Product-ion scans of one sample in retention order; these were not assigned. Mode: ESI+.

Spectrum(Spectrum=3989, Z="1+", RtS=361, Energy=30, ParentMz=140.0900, moz=[96.044,97.084,113.079,140.090], rel=[6,72,22,1000])

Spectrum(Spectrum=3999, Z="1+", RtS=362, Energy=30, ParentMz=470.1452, moz=[130.065], rel=[1000])

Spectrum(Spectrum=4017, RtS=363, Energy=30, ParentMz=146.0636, moz=[51.949,55.055,61.011,65.006,72.081,75.027,81.034,82.065,86.060,87.026,98.060,101.042,128.050,129.037,146.061], rel=[31,415,417,75,37,65,75,273,35,221,275,339,46,65,1000])

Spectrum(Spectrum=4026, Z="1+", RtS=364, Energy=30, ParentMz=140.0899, moz=[97.084,113.079,140.090], rel=[73,20,1000])

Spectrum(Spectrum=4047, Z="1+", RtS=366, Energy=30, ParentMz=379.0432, moz=[62.581,64.298,78.501,94.869,218.409,218.432,357.816,379.041], rel=[212,236,251,261,881,238,242,1000])

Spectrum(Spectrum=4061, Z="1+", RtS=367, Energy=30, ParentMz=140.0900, moz=[97.084,113.079,140.090], rel=[70,20,1000])

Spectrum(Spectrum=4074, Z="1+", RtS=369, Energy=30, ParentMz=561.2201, moz=[60.056], rel=[1000])

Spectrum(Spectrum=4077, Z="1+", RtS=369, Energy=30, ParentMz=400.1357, moz=[60.056,136.062,160.077,220.082,238.093,268.104,400.138], rel=[1000,89,57,49,46,50,161])

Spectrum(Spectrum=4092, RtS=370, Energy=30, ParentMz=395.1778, moz=[60.056], rel=[1000])

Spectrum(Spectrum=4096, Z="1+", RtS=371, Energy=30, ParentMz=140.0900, moz=[97.084,113.079,140.090], rel=[68,24,1000])

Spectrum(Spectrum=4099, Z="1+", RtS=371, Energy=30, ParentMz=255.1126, moz=[60.056], rel=[1000])

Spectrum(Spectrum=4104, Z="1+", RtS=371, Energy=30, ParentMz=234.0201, moz=[136.061,234.020], rel=[12,1000])

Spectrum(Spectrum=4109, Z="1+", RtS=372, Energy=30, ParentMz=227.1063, moz=[196.064], rel=[1000])

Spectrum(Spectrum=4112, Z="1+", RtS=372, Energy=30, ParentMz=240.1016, moz=[196.064,240.102], rel=[1000,240])

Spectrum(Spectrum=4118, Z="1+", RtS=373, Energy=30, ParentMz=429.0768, moz=[234.020], rel=[1000])

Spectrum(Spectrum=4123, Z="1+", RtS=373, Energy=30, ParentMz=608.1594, moz=[218.046,413.102], rel=[1000,77])

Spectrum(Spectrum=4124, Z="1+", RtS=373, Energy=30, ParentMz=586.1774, moz=[196.064,391.121], rel=[1000,67])

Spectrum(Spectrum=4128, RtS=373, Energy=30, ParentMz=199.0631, moz=[71.068,100.076,101.079,115.095,155.036,199.063], rel=[5,15,64,30,8,1000])

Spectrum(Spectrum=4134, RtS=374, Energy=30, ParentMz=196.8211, moz=[100.076,101.079,108.011,115.095,153.041], rel=[380,1000,103,510,173])

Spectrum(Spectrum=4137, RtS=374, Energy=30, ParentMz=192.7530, moz=[82.989,105.070,161.059], rel=[644,842,1000])

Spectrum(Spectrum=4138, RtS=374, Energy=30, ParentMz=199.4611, moz=[71.068,100.076,101.079,110.007,115.095,154.033,155.037], rel=[91,321,1000,92,548,87,116])

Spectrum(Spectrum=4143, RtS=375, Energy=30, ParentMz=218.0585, moz=[114.092], rel=[1000])

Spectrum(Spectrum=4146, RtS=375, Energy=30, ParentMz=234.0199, moz=[216.115,234.020], rel=[9,1000])

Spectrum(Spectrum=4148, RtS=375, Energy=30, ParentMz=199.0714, moz=[71.069,100.076,101.079,115.095,155.037], rel=[92,273,1000,516,143])

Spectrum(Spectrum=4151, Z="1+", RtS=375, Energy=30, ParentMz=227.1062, moz=[196.064], rel=[1000])

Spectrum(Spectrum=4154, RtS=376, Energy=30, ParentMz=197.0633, moz=[100.076,101.079,115.095,153.041,197.067], rel=[19,51,24,9,1000])

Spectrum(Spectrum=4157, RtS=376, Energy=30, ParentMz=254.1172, moz=[59.061], rel=[1000])

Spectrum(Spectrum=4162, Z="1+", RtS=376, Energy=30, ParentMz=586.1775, moz=[196.064,391.121], rel=[1000,69])

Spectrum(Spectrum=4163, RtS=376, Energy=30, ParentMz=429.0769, moz=[234.020], rel=[1000])

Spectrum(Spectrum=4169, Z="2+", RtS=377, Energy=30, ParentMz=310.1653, moz=[59.073,114.565,126.068,207.065,251.092,252.095,310.165,332.126], rel=[32,36,31,33,1000,76,692,103])

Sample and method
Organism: Arabidopsis thaliana
Acquired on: Thermo Q Exactive HF hybrid Orbitrap
Sample: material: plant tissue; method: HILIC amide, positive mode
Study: Arabidopsis Nit1 knockout metabolomics
